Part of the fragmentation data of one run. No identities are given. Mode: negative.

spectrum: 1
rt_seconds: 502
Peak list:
pk 550.478 69
pk 551.001 19
pk 551.581 21
pk 552.587 12
pk 564.505 100
pk 565.632 92
pk 592.480 13
pk 646.769 4
pk 674.417 5

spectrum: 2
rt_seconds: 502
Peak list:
pk 536.417 4
pk 537.500 17
pk 550.310 44
pk 551.310 29
pk 564.463 100
pk 565.455 9
pk 585.167 6
pk 592.585 4
pk 596.421 4
pk 597.752 5
pk 619.336 12
pk 646.667 7

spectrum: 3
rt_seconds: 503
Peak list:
pk 550.519 74
pk 551.562 36
pk 552.417 13
pk 556.037 5
pk 564.440 100
pk 565.448 51
pk 634.583 3
pk 645.500 4
pk 646.601 52
pk 673.500 10

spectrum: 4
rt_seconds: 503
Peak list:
pk 537.667 3
pk 539.417 12
pk 550.499 63
pk 551.583 4
pk 562.592 3
pk 564.407 100
pk 565.243 30
pk 580.419 24
pk 618.752 23
pk 621.917 24
pk 634.667 6
pk 641.167 23
pk 644.665 6
pk 646.917 14

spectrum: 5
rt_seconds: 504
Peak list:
pk 550.386 71
pk 551.316 26
pk 564.524 100
pk 565.437 27
pk 566.250 4
pk 646.583 10
pk 647.662 4

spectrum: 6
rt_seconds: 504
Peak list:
pk 550.417 100
pk 551.441 26
pk 564.443 73
pk 565.491 33
pk 602.167 3
pk 606.167 6
pk 607.667 3
pk 647.833 6
pk 650.250 3
pk 651.833 5

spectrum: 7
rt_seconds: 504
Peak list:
pk 550.479 100
pk 551.433 34
pk 564.523 98
pk 565.616 9
pk 567.506 16
pk 585.250 10
pk 592.531 28
pk 614.834 11
pk 616.521 31
pk 618.579 11
pk 646.592 38
pk 648.835 36
pk 657.586 9
pk 673.337 7

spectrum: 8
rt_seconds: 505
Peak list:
pk 550.472 100
pk 551.517 9
pk 564.552 93
pk 565.542 7
pk 593.419 3
pk 610.502 10
pk 646.515 6
pk 647.691 3

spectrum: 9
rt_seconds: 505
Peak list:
pk 550.439 100
pk 551.420 10
pk 552.583 2
pk 564.483 91
pk 565.355 31
pk 575.169 4
pk 590.333 11
pk 592.500 2
pk 635.508 6
pk 646.557 22
pk 647.167 10
pk 647.753 14

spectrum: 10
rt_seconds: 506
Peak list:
pk 550.359 88
pk 551.479 20
pk 559.750 3
pk 564.538 100
pk 565.400 12
pk 566.429 15
pk 592.751 19
pk 634.500 6
pk 646.837 40
pk 659.584 7
pk 677.419 31
pk 680.501 5
pk 688.336 26

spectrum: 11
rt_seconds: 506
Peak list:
pk 536.667 7
pk 537.618 3
pk 550.517 66
pk 551.362 37
pk 564.490 100
pk 565.458 33
pk 593.583 4
pk 646.750 10
pk 647.417 10

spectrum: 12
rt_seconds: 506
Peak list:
pk 511.589 14
pk 550.585 51
pk 551.750 10
pk 556.250 8
pk 564.452 100
pk 565.501 18
pk 567.501 3
pk 600.750 5
pk 616.667 9
pk 619.334 19
pk 646.544 31
pk 647.839 3
pk 648.503 18

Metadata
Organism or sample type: Mus musculus
Acquired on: TSQ Altis
Sample: treatment: control diet (OpenStandard Diet); material: cerebrum (brain); sample source: Cerebrum; chromatography: None (Direct infusion)
Data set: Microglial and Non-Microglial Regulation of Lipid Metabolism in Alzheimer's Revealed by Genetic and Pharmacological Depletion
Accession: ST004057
